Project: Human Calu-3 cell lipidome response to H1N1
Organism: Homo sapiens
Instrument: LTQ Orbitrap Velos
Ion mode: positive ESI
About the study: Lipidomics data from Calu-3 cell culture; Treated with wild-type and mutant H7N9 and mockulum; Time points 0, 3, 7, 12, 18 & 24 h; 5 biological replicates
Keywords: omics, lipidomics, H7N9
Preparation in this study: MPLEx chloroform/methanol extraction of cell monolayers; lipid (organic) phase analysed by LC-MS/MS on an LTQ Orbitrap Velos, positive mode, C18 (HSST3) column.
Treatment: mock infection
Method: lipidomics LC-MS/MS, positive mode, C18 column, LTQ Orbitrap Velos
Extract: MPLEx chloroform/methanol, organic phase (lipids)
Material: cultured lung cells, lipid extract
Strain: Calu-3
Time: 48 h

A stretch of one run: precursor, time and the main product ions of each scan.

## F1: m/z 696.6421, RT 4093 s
(311.2547; 61)
(397.2679; 5)
(425.4484; 23)
(440.4254; 3)
(451.4781; 7)
(535.5831; 36)
(552.7280; 4)
(637.5443; 6)
(638.5240; 3)
(653.4564; 4)
(677.9586; 13)
(678.8679; 100)
(679.6181; 56)
(680.5889; 3)

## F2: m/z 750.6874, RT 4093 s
(184.0708; 100)
(185.0743; 27)
(186.0752; 11)
(361.2684; 7)
(364.2566; 2)
(387.2843; 12)
(390.2719; 3)

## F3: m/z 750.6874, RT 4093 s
(184.0573; 41)
(185.0264; 13)
(339.2857; 42)
(361.3181; 13)
(364.2819; 35)
(387.3410; 19)
(390.2904; 51)
(392.2893; 13)
(451.4409; 53)
(609.6068; 11)
(707.6388; 12)
(715.7321; 100)
(732.6810; 23)
(733.7391; 63)

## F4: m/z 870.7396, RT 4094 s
(184.0251; 70)
(461.2908; 28)
(462.2670; 90)
(463.2119; 81)
(543.4711; 21)
(545.3187; 21)
(586.4915; 20)
(589.6669; 40)
(601.3979; 17)
(631.3997; 19)
(671.6154; 24)
(746.6250; 100)
(852.2255; 30)
(853.0847; 57)

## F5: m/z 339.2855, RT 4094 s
(93.0688; 7)
(95.0845; 27)
(97.1001; 21)
(107.0843; 8)
(109.0999; 19)
(111.1155; 9)
(121.0997; 23)
(123.1154; 7)
(135.1151; 19)
(149.1306; 11)
(163.1463; 5)
(247.2388; 6)
(265.2495; 7)
(339.2851; 100)

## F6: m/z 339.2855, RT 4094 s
(107.1407; 4)
(109.1315; 10)
(111.1327; 5)
(121.1342; 17)
(123.1239; 10)
(125.1288; 11)
(135.1472; 13)
(149.1138; 8)
(163.1758; 20)
(165.1400; 8)
(191.1852; 7)
(247.2566; 41)
(265.2426; 100)
(283.3342; 5)

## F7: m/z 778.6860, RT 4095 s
(95.0844; 5)
(109.1000; 5)
(121.0994; 5)
(184.0706; 100)
(185.0744; 20)
(186.0751; 11)
(265.2482; 6)
(465.3882; 6)
(479.4025; 36)
(493.4202; 6)
(507.4315; 8)
(522.5206; 4)
(603.5257; 10)
(654.6082; 5)

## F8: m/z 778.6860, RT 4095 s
(373.1479; 26)
(387.3342; 31)
(479.4430; 25)
(522.6378; 16)
(603.7656; 22)
(612.6680; 18)
(654.5692; 100)
(655.4203; 52)
(686.9122; 45)
(710.5939; 30)
(734.6858; 27)
(748.5186; 36)
(766.4355; 17)
(774.9485; 17)

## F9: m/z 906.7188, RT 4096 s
(183.9484; 88)
(283.2191; 11)
(429.1179; 8)
(623.6034; 14)
(649.4666; 20)
(650.6764; 18)
(678.7499; 11)
(723.7189; 12)
(765.8326; 13)
(825.0933; 9)
(846.6771; 45)
(847.6744; 100)
(863.7892; 11)
(888.6755; 15)

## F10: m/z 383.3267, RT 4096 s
(119.0150; 5)
(157.0322; 7)
(173.2024; 6)
(201.2137; 5)
(227.2023; 5)
(231.2640; 6)
(232.1003; 7)
(241.2705; 7)
(271.1216; 15)
(273.2177; 5)
(305.1823; 5)
(327.1254; 100)
(365.3895; 50)
(366.4107; 9)

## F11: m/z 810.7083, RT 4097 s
(109.0999; 2)
(120.9644; 8)
(146.9797; 24)
(164.0069; 3)
(184.0707; 100)
(207.9954; 18)
(264.2646; 11)
(603.5275; 5)
(605.5347; 6)
(625.5093; 3)
(627.5192; 13)
(751.5538; 4)

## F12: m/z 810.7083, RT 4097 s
(264.1039; 12)
(294.2337; 9)
(502.4961; 19)
(506.4577; 10)
(572.6289; 12)
(618.5244; 11)
(627.7395; 38)
(630.6376; 57)
(632.7246; 10)
(648.7520; 45)
(751.6758; 100)
(767.7201; 14)
(779.9248; 13)
(793.0436; 13)

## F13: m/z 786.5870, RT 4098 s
(184.0173; 100)
(420.3941; 7)
(455.0985; 6)
(460.2831; 10)
(503.0281; 19)
(504.6091; 14)
(522.6029; 12)
(533.4661; 9)
(534.4203; 21)
(674.8735; 9)
(726.7998; 8)
(768.4150; 23)
(769.7305; 10)
(770.6003; 9)

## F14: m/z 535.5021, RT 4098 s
(95.0843; 57)
(97.0999; 100)
(109.1000; 44)
(111.1153; 36)
(121.0995; 34)
(123.1150; 33)
(125.1302; 14)
(135.1149; 28)
(137.1305; 15)
(149.1301; 24)
(219.2081; 19)
(237.2171; 24)
(295.2611; 12)
(535.5078; 81)

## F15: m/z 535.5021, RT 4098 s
(121.1057; 55)
(235.1947; 38)
(239.2556; 81)
(251.3089; 36)
(257.2694; 36)
(262.1558; 60)
(281.2425; 88)
(295.2730; 40)
(309.3634; 87)
(475.0824; 41)
(477.2996; 48)
(479.2147; 48)
(493.4785; 37)
(517.4935; 100)

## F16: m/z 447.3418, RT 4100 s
(85.0958; 18)
(141.1070; 100)
(241.1708; 17)
(288.2587; 32)
(289.2278; 68)
(307.2997; 40)
(321.2778; 22)
(369.2259; 19)
(387.1962; 20)
(405.2467; 17)
(416.9688; 28)
(429.4961; 99)
(430.4099; 63)
(431.2643; 41)

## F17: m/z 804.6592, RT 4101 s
(184.0333; 100)
(185.0909; 19)
(493.7034; 4)
(505.4845; 10)
(507.4842; 4)
(522.5865; 8)
(533.5482; 7)
(549.6366; 5)
(559.5847; 4)
(561.5770; 4)
(601.7305; 7)
(786.9618; 18)
(787.9210; 11)
(795.5126; 4)

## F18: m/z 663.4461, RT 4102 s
(551.3561; 16)
(607.3931; 100)
(608.0157; 5)

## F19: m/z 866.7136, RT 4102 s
(95.0845; 12)
(109.0999; 10)
(117.0686; 4)
(121.0996; 8)
(123.1153; 4)
(131.0840; 5)
(135.1151; 7)
(146.9799; 9)
(184.0709; 100)
(207.9955; 10)
(521.4489; 37)
(595.4634; 4)
(621.4805; 4)
(683.6541; 5)

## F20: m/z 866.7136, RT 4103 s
(535.6029; 17)
(563.5990; 15)
(600.4504; 17)
(610.5385; 15)
(661.5447; 22)
(683.6698; 35)
(684.4374; 17)
(743.3707; 25)
(752.4414; 35)
(768.8177; 15)
(807.2145; 67)
(807.8694; 100)
(837.4939; 25)
(848.7318; 23)

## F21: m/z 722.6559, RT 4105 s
(133.0841; 5)
(184.0708; 100)
(185.0745; 26)
(186.0752; 12)
(291.2284; 2)

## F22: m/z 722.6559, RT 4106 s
(184.0136; 57)
(185.1056; 17)
(186.0876; 8)
(364.3176; 13)
(425.4873; 88)
(451.4105; 21)
(463.4142; 12)
(561.5433; 74)
(596.4506; 10)
(599.5411; 7)
(679.5972; 8)
(704.8026; 28)
(705.5765; 100)
(706.4645; 20)

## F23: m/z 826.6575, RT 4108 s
(184.0628; 23)
(524.4689; 20)
(541.6578; 22)
(544.5227; 43)
(570.5185; 41)
(571.6497; 48)
(572.8536; 22)
(588.8179; 22)
(597.7285; 25)
(598.6189; 63)
(626.5577; 25)
(767.1407; 52)
(767.7737; 100)
(808.8700; 93)

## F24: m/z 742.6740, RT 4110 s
(146.9797; 4)
(184.0708; 100)
(467.4039; 5)
(468.4064; 16)
(469.4095; 16)
(495.4333; 7)
(496.4374; 24)
(497.4401; 29)
(524.4670; 11)
(525.4708; 15)
(537.5159; 8)
(553.5023; 4)
(601.5117; 5)
(683.4885; 25)

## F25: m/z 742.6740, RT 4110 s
(184.0686; 4)
(467.4708; 19)
(468.4838; 55)
(469.4508; 46)
(495.5277; 32)
(496.5063; 93)
(497.4990; 100)
(523.5060; 12)
(524.5449; 47)
(525.5120; 55)
(552.5634; 11)
(553.5345; 18)
(601.6671; 13)
(683.5363; 20)

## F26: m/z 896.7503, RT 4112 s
(184.0485; 68)
(464.4931; 44)
(487.3549; 25)
(488.3225; 74)
(492.4431; 67)
(569.9708; 19)
(713.0728; 24)
(767.5209; 23)
(835.3768; 21)
(836.7701; 35)
(837.7103; 100)
(839.0197; 24)
(878.8411; 85)
(879.8145; 39)

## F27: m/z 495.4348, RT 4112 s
(95.0845; 100)
(97.1001; 19)
(109.0999; 63)
(111.1155; 8)
(123.1154; 25)
(137.1308; 10)
(151.1460; 3)
(165.1615; 2)
(183.1720; 6)
(211.2027; 7)
(327.0737; 28)
(383.1361; 43)
(439.1974; 34)
(495.4279; 10)

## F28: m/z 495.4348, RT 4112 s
(109.0579; 6)
(111.1295; 3)
(123.0966; 8)
(137.1220; 5)
(183.1660; 16)
(184.1659; 2)
(211.2030; 41)
(239.2033; 22)
(383.2273; 2)
(439.2086; 100)
(440.2838; 14)

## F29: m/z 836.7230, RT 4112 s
(120.9645; 11)
(124.9987; 3)
(135.1155; 2)
(146.9798; 15)
(164.0062; 11)
(184.0708; 100)
(207.9954; 4)
(652.5848; 3)
(653.5188; 3)
(653.5994; 17)
(673.6330; 3)
(695.6203; 3)
(777.5854; 8)
(793.5973; 8)

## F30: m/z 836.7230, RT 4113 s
(361.3684; 8)
(492.4773; 7)
(544.4897; 9)
(553.6117; 9)
(564.2455; 8)
(577.6257; 89)
(591.8154; 7)
(607.5873; 10)
(777.0022; 18)
(777.7451; 100)
(778.8093; 7)
(793.7311; 33)
(818.7284; 17)
(819.8201; 10)

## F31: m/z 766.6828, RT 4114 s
(95.0845; 33)
(97.1001; 12)
(109.0999; 24)
(123.1154; 13)
(137.1308; 10)
(211.2027; 13)
(265.2492; 12)
(467.4032; 80)
(493.4190; 66)
(495.4342; 60)
(521.4491; 100)
(523.4655; 10)
(549.4807; 59)
(577.5114; 40)

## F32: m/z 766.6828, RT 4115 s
(439.4362; 4)
(467.4647; 94)
(493.4747; 68)
(494.2009; 2)
(495.4669; 72)
(521.4872; 100)
(522.1420; 3)
(523.5139; 13)
(549.5291; 72)
(577.5575; 57)
(605.6176; 2)
(749.6771; 23)

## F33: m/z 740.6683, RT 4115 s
(421.0091; 6)
(467.4909; 100)
(495.5085; 90)
(523.6167; 61)
(551.5288; 19)
(579.6111; 9)
(655.7076; 5)
(681.6130; 62)
(683.8718; 13)
(697.4833; 6)
(718.4108; 8)
(722.3409; 8)
(723.2294; 25)
(723.9500; 8)

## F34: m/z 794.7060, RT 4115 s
(95.0844; 9)
(97.1001; 6)
(109.0999; 6)
(135.1151; 6)
(146.9798; 12)
(184.0708; 100)
(494.4213; 14)
(495.4248; 15)
(521.4482; 6)
(522.4531; 18)
(523.4556; 20)
(549.4731; 8)
(576.4986; 6)
(577.5027; 10)

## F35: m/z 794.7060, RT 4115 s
(493.4796; 28)
(494.4664; 77)
(495.4782; 75)
(521.5038; 30)
(522.5032; 89)
(523.5157; 100)
(548.6208; 30)
(549.5297; 50)
(551.5302; 16)
(576.5496; 29)
(577.5199; 46)
(605.5874; 26)
(735.6466; 25)
(777.7413; 72)

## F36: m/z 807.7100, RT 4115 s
(146.9796; 42)
(164.0050; 4)
(184.0706; 100)
(185.0738; 5)
(186.0743; 5)
(334.2849; 3)
(365.0686; 3)
(538.7380; 3)
(553.3787; 3)
(603.5291; 11)
(625.5055; 28)
(638.1181; 3)
(749.4848; 5)
(765.5681; 4)

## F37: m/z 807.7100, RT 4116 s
(389.2854; 7)
(451.4522; 8)
(509.7501; 9)
(523.6589; 10)
(525.4666; 7)
(555.5024; 7)
(597.7554; 8)
(625.6482; 16)
(626.5614; 9)
(628.7035; 26)
(645.6492; 7)
(749.6583; 100)
(783.2238; 7)
(792.0043; 9)

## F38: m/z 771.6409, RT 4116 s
(184.0724; 10)
(467.4355; 10)
(489.4298; 71)
(493.4826; 10)
(495.5321; 8)
(515.4692; 74)
(517.4785; 54)
(521.5608; 14)
(543.4655; 100)
(545.4814; 10)
(549.5312; 11)
(571.5204; 74)
(577.5505; 11)
(599.5458; 73)

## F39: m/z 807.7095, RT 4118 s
(132.9387; 6)
(164.8965; 7)
(180.1686; 6)
(184.0711; 100)
(185.0744; 25)
(186.0750; 22)
(491.2628; 7)
(534.1025; 7)
(552.8014; 7)
(572.7145; 7)
(584.9213; 7)
(634.8530; 6)
(793.9653; 7)
(801.1047; 7)

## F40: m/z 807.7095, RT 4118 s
(289.2488; 25)
(340.3350; 27)
(451.3641; 29)
(467.4623; 25)
(469.5242; 28)
(523.5991; 25)
(576.2327; 31)
(599.2762; 37)
(607.6509; 27)
(653.6990; 23)
(705.0255; 58)
(749.5923; 27)
(789.8224; 100)
(798.7766; 41)

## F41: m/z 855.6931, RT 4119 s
(184.0157; 100)
(185.0631; 35)
(535.6440; 14)
(549.3203; 16)
(571.4174; 11)
(573.5314; 28)
(599.5956; 17)
(601.4822; 33)
(627.5964; 19)
(655.6250; 11)
(795.7222; 25)
(796.9292; 54)
(838.1362; 29)
(838.8191; 11)

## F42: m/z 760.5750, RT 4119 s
(184.0692; 100)
(280.9532; 14)
(416.2707; 8)
(473.5455; 8)
(482.5229; 7)
(489.5892; 9)
(503.4908; 8)
(509.4528; 23)
(531.6876; 11)
(586.6931; 10)
(647.5704; 10)
(735.1350; 8)
(741.6909; 17)
(742.7166; 14)

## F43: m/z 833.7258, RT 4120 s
(124.9983; 2)
(146.9801; 2)
(184.0708; 100)
(185.0742; 34)
(186.0751; 28)
(187.0785; 4)
(747.4797; 3)

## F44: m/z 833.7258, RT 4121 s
(184.0208; 60)
(185.0525; 26)
(355.1374; 23)
(474.4828; 100)
(535.5117; 22)
(581.5321; 23)
(635.5194; 69)
(649.6435; 27)
(747.5931; 94)
(775.5836; 81)
(776.6492; 24)
(791.7111; 57)
(816.7892; 83)
(817.7445; 55)

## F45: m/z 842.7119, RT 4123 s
(184.0940; 83)
(461.3439; 28)
(566.5800; 56)
(576.8923; 30)
(585.5216; 35)
(590.8248; 28)
(601.6814; 28)
(727.0258; 28)
(767.1951; 28)
(769.7946; 29)
(784.8750; 67)
(823.8885; 60)
(824.7886; 100)
(825.8358; 44)

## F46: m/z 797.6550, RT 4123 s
(487.4346; 9)
(493.5047; 13)
(515.4828; 100)
(517.4952; 11)
(521.5406; 13)
(541.5305; 21)
(543.5178; 100)
(547.5514; 8)
(569.5344; 65)
(571.5494; 30)
(597.5625; 43)
(625.6257; 46)
(653.6898; 10)
(738.6340; 17)

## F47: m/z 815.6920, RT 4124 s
(375.4538; 9)
(439.3903; 5)
(504.2476; 7)
(505.7625; 18)
(507.5951; 7)
(531.7568; 12)
(559.5197; 23)
(561.7981; 15)
(573.5862; 9)
(773.5211; 9)
(797.8383; 39)
(798.7733; 11)
(799.7560; 100)
(803.7783; 12)

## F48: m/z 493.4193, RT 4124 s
(93.0689; 15)
(95.0845; 100)
(97.1001; 29)
(107.0844; 15)
(109.1000; 48)
(111.0791; 5)
(111.1156; 12)
(121.0998; 38)
(123.1155; 15)
(135.1152; 30)
(137.1308; 13)
(149.1306; 13)
(155.1410; 15)
(493.4149; 7)

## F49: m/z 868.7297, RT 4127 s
(184.1016; 31)
(420.3346; 28)
(464.4961; 25)
(478.4275; 25)
(571.6725; 25)
(626.4166; 39)
(682.8632; 28)
(744.8016; 41)
(745.6826; 34)
(809.6923; 100)
(838.8827; 27)
(850.0724; 24)
(859.1069; 96)
(866.2941; 27)

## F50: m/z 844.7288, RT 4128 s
(184.1254; 34)
(462.6644; 16)
(482.5215; 14)
(520.5848; 17)
(573.7754; 28)
(591.4169; 20)
(593.3826; 51)
(633.4396; 29)
(659.6157; 16)
(698.8260; 16)
(716.6978; 14)
(720.5173; 39)
(785.6548; 33)
(826.9351; 100)

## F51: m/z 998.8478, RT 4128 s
(95.0846; 14)
(97.0999; 9)
(107.1312; 7)
(109.1000; 10)
(184.0707; 100)
(239.2325; 6)
(265.2500; 10)
(313.2693; 86)
(390.0271; 13)
(537.5152; 15)
(745.5118; 7)
(746.4963; 12)
(747.4974; 8)
(778.9031; 6)

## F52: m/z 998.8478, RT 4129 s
(313.2291; 32)
(427.3019; 13)
(537.6396; 100)
(554.8876; 6)
(555.6462; 35)
(563.5928; 11)
(716.5214; 5)
(739.6949; 10)
(744.8525; 4)
(938.8617; 10)
(963.9348; 11)
(980.1265; 5)
(981.0117; 12)
(981.9503; 5)

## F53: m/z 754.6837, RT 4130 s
(95.0845; 26)
(97.1001; 10)
(109.0999; 24)
(111.1155; 7)
(123.1154; 15)
(137.1307; 7)
(211.2027; 13)
(239.2339; 7)
(467.4033; 11)
(481.4189; 65)
(495.4341; 58)
(509.4497; 100)
(523.4650; 41)
(537.4802; 25)

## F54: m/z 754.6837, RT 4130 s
(467.4703; 9)
(481.4627; 55)
(495.4871; 58)
(509.5176; 100)
(523.5349; 42)
(537.5390; 31)
(551.6367; 3)
(565.6859; 4)
(613.6138; 3)
(695.6437; 8)
(696.5912; 3)
(735.8795; 8)
(736.8254; 7)
(737.6637; 3)

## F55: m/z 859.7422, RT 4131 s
(124.9982; 3)
(184.0709; 100)
(185.0744; 17)
(186.0750; 13)
(187.0783; 3)

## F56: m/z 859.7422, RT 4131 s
(184.0271; 87)
(185.0706; 14)
(186.1547; 7)
(575.7916; 10)
(576.8469; 8)
(589.8026; 7)
(603.7017; 12)
(604.6454; 9)
(675.6750; 13)
(718.9103; 25)
(719.7817; 100)
(800.5681; 8)
(842.8712; 26)
(843.7772; 43)

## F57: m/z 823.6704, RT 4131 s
(184.0709; 16)
(519.4332; 6)
(521.4483; 5)
(541.4153; 6)
(543.4310; 5)
(547.4642; 10)
(569.4461; 11)
(573.4800; 3)
(575.4958; 3)
(595.4604; 4)
(597.4770; 3)
(601.5115; 2)
(623.4931; 3)
(823.6676; 100)

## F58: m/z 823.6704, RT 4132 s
(521.6005; 5)
(541.4755; 53)
(543.4919; 47)
(547.6116; 9)
(567.5328; 8)
(569.5322; 100)
(570.4891; 6)
(571.5205; 6)
(573.6141; 5)
(595.6210; 38)
(597.6360; 30)
(623.5712; 33)
(625.5576; 8)
(764.7540; 12)

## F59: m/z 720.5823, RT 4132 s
(184.0036; 100)
(185.0145; 2)
(579.5577; 2)
(593.4540; 3)
(594.4725; 2)
(702.7112; 7)

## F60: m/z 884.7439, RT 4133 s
(184.0815; 38)
(601.6242; 27)
(602.7001; 58)
(603.6024; 72)
(627.5906; 30)
(629.6221; 93)
(657.5868; 25)
(771.7205; 27)
(825.8900; 29)
(841.9136; 36)
(854.0381; 27)
(866.0199; 41)
(866.9790; 100)
(867.8972; 29)

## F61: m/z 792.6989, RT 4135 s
(491.4736; 7)
(495.5093; 50)
(519.5184; 43)
(521.5800; 100)
(523.5571; 11)
(547.6100; 68)
(549.5978; 46)
(575.6537; 25)
(577.6775; 31)
(631.7052; 16)
(733.8003; 8)
(757.9949; 6)
(775.0088; 12)
(775.8698; 35)

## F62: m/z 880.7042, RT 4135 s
(184.0051; 39)
(594.6832; 2)
(697.8333; 4)
(757.9987; 2)
(820.6718; 25)
(821.7173; 100)
(822.8301; 2)
(837.8672; 6)
(862.5574; 4)

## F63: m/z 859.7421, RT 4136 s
(124.9982; 3)
(184.0710; 100)
(185.0745; 26)
(186.0751; 15)

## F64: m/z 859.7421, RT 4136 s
(183.9703; 100)
(184.9740; 28)
(186.0636; 21)
(574.7075; 4)
(576.4907; 3)
(586.6671; 2)
(603.6262; 4)
(717.7584; 5)
(718.7628; 72)
(799.7101; 4)
(800.8022; 5)
(840.8405; 4)
(841.8337; 11)
(842.8662; 12)

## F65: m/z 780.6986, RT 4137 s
(481.5289; 100)
(509.5605; 60)
(521.5309; 25)
(535.6164; 92)
(563.5326; 39)
(597.5095; 21)
(640.3568; 25)
(656.5723; 26)
(721.7098; 76)
(737.6208; 35)
(738.9688; 22)
(751.5487; 18)
(762.8116; 43)
(764.2834; 26)

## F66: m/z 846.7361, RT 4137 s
(95.0844; 17)
(97.1000; 6)
(109.0999; 12)
(121.0996; 12)
(123.1153; 9)
(135.1150; 10)
(184.0707; 100)
(185.0742; 7)
(546.4518; 8)
(547.4603; 16)
(548.4676; 19)
(549.4705; 22)
(574.4828; 18)
(575.4870; 26)

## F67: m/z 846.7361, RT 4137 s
(184.0633; 8)
(545.5563; 8)
(546.5157; 14)
(547.5414; 28)
(548.5486; 31)
(549.5963; 28)
(574.5376; 35)
(575.5617; 50)
(600.8226; 8)
(602.6196; 12)
(603.5900; 13)
(811.7529; 14)
(828.7710; 8)
(829.8547; 100)

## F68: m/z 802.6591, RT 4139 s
(184.0200; 100)
(402.3718; 7)
(490.2413; 7)
(491.5392; 6)
(518.2455; 8)
(546.3837; 18)
(574.5576; 16)
(604.6603; 6)
(619.8914; 10)
(658.3834; 19)
(704.1141; 8)
(745.9788; 6)
(784.8596; 16)
(785.6282; 7)

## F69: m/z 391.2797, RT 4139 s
(148.9029; 7)
(195.1817; 36)
(207.1915; 17)
(230.9322; 19)
(294.3685; 50)
(317.1805; 23)
(329.3474; 15)
(331.1923; 18)
(345.0589; 10)
(348.1516; 23)
(359.2019; 20)
(373.2642; 100)
(374.4285; 53)
(379.1633; 18)

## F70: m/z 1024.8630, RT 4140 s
(95.0842; 9)
(109.0995; 15)
(126.1118; 8)
(184.0707; 100)
(265.2503; 10)
(313.2692; 14)
(328.9532; 15)
(330.9583; 9)
(339.2839; 41)
(388.0262; 64)
(389.0296; 27)
(390.0301; 24)
(563.5323; 15)
(906.1944; 7)

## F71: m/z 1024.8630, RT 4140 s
(339.2215; 16)
(388.0844; 18)
(390.0511; 14)
(427.3095; 17)
(504.3235; 11)
(563.6031; 100)
(577.5898; 12)
(581.5104; 42)
(878.4740; 11)
(964.8561; 13)
(989.9734; 11)
(1006.1097; 23)
(1006.9906; 44)
(1007.9098; 16)

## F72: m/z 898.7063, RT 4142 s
(184.1493; 79)
(430.4359; 37)
(586.6849; 40)
(591.7468; 36)
(615.5622; 46)
(642.8262; 46)
(645.7191; 54)
(699.7013; 36)
(836.7206; 45)
(839.9750; 40)
(854.0599; 41)
(879.8723; 100)
(881.0563; 76)
(881.9049; 38)

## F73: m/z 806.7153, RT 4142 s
(95.0844; 9)
(109.0998; 8)
(121.0996; 6)
(135.1150; 5)
(184.0708; 100)
(185.0744; 22)
(186.0750; 9)
(507.4331; 22)
(521.4484; 17)
(535.4645; 28)
(547.4645; 7)
(561.4794; 14)
(575.4957; 6)
(589.5102; 7)

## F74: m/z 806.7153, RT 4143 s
(184.0448; 35)
(311.1990; 22)
(521.4663; 51)
(535.7134; 100)
(554.3127; 17)
(561.6764; 98)
(589.7227; 41)
(603.6091; 26)
(623.5166; 21)
(626.8428; 17)
(660.5311; 30)
(665.6147; 33)
(682.8448; 55)
(789.6680; 37)

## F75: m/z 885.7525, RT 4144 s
(516.6710; 37)
(602.6360; 73)
(603.5486; 78)
(604.7327; 88)
(613.5215; 39)
(619.2390; 39)
(629.5887; 65)
(630.6595; 95)
(633.5782; 100)
(826.8560; 92)
(843.7279; 46)
(868.2098; 74)
(868.9690; 86)
(880.2283; 39)

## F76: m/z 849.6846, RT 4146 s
(543.5518; 15)
(567.5762; 64)
(569.4959; 74)
(570.5557; 12)
(571.4766; 41)
(573.7338; 11)
(593.5095; 19)
(595.4459; 100)
(597.6102; 14)
(621.5958; 51)
(623.7083; 17)
(624.6776; 10)
(625.7496; 9)
(831.7188; 11)

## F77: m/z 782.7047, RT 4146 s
(95.0845; 9)
(109.1002; 5)
(146.9798; 88)
(184.0707; 100)
(483.4259; 5)
(496.4374; 4)
(508.4364; 5)
(509.4445; 4)
(536.4703; 5)
(537.4734; 7)
(565.4944; 5)
(577.5091; 36)
(599.4913; 48)
(723.4854; 11)

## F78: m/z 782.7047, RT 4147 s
(497.4960; 17)
(508.5226; 11)
(509.6078; 15)
(510.5201; 12)
(522.5154; 11)
(535.6193; 13)
(536.9323; 14)
(537.5847; 11)
(550.4077; 12)
(564.8376; 21)
(565.6567; 16)
(579.6337; 14)
(723.5698; 100)
(765.7911; 19)

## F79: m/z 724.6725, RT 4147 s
(91.0528; 13)
(95.0844; 20)
(105.0685; 14)
(119.0841; 19)
(120.9647; 13)
(121.0993; 15)
(133.0993; 13)
(135.1152; 12)
(164.0059; 16)
(203.1767; 20)
(266.2789; 14)
(361.2691; 100)
(364.2556; 39)
(706.7254; 30)

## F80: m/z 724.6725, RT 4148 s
(361.2963; 30)
(364.2359; 100)
(425.4172; 25)
(439.4565; 9)
(451.4335; 43)
(453.4981; 9)
(479.4865; 12)
(535.5699; 6)
(563.5780; 22)
(666.6113; 21)
(681.5846; 28)
(705.8779; 40)
(706.7891; 79)
(707.6770; 56)

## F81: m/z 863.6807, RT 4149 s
(196.9931; 100)
(323.1985; 15)
(339.2876; 23)
(563.5369; 19)
(603.4882; 16)
(611.9775; 22)
(667.6599; 34)
(679.7893; 29)
(707.5354; 17)
(739.6569; 17)
(781.6698; 20)
(804.7943; 18)
(831.8052; 35)
(845.8018; 35)

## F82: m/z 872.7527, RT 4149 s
(184.0203; 48)
(545.5549; 11)
(547.5598; 27)
(572.7385; 13)
(573.6455; 20)
(576.6198; 32)
(600.6498; 24)
(617.5436; 13)
(802.3882; 13)
(813.5969; 12)
(838.0778; 17)
(854.8352; 58)
(855.9314; 100)
(856.7467; 14)

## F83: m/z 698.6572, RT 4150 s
(197.0788; 11)
(311.3575; 19)
(312.3027; 17)
(369.0348; 13)
(397.3279; 13)
(425.3676; 25)
(439.3604; 11)
(537.7552; 14)
(559.3282; 11)
(603.5550; 11)
(638.3315; 30)
(667.6305; 12)
(680.6087; 100)
(681.6415; 75)

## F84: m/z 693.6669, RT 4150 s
(95.0844; 30)
(96.0876; 4)
(97.1000; 35)
(109.0999; 21)
(111.1155; 18)
(123.1154; 14)
(124.9980; 4)
(125.1315; 3)
(137.1308; 4)
(184.0708; 100)
(185.0744; 12)
(239.2340; 5)
(257.2434; 5)
(313.2696; 11)

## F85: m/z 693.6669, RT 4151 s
(184.0425; 2)
(239.2394; 2)
(257.2509; 2)
(313.2496; 30)
(341.3908; 3)
(423.3904; 5)
(675.7299; 100)
(676.5352; 5)

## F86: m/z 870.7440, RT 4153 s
(442.3051; 13)
(540.7415; 23)
(564.7251; 13)
(571.6426; 21)
(575.5630; 30)
(599.5716; 39)
(616.7426; 21)
(632.4844; 14)
(811.5603; 37)
(812.9692; 22)
(835.9408; 28)
(851.8419; 14)
(852.9780; 13)
(853.9220; 100)

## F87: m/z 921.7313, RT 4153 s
(575.6556; 33)
(576.5687; 71)
(577.6216; 55)
(599.5647; 7)
(601.6393; 20)
(623.6764; 12)
(625.5654; 11)
(649.5903; 7)
(651.6119; 9)
(862.6600; 7)
(863.7915; 18)
(887.8998; 8)
(904.8488; 13)
(905.8564; 100)

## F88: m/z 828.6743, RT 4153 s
(184.1022; 100)
(313.3610; 13)
(522.6403; 15)
(543.5819; 18)
(546.5615; 12)
(572.6147; 16)
(576.5571; 60)
(588.5718; 19)
(597.9631; 15)
(600.6688; 17)
(646.6200; 13)
(769.6326; 40)
(796.7070; 27)
(810.8992; 19)

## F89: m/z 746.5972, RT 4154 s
(184.0018; 100)
(184.9423; 2)
(547.3660; 2)
(605.5742; 9)
(727.7006; 3)
(728.7087; 4)

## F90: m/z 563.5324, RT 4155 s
(95.0844; 36)
(97.1001; 100)
(109.0998; 23)
(111.1155; 47)
(121.1001; 13)
(123.1149; 9)
(125.1305; 9)
(135.1150; 15)
(137.1311; 10)
(149.1302; 9)
(197.0785; 16)
(265.2486; 9)
(323.2899; 7)
(563.5373; 38)

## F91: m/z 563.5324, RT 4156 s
(121.0326; 27)
(123.0630; 25)
(179.1468; 19)
(207.2003; 26)
(233.2112; 22)
(237.2876; 24)
(247.2292; 22)
(261.2800; 24)
(263.2329; 100)
(265.2216; 74)
(281.2337; 56)
(289.1845; 79)
(297.3222; 21)
(307.2044; 100)
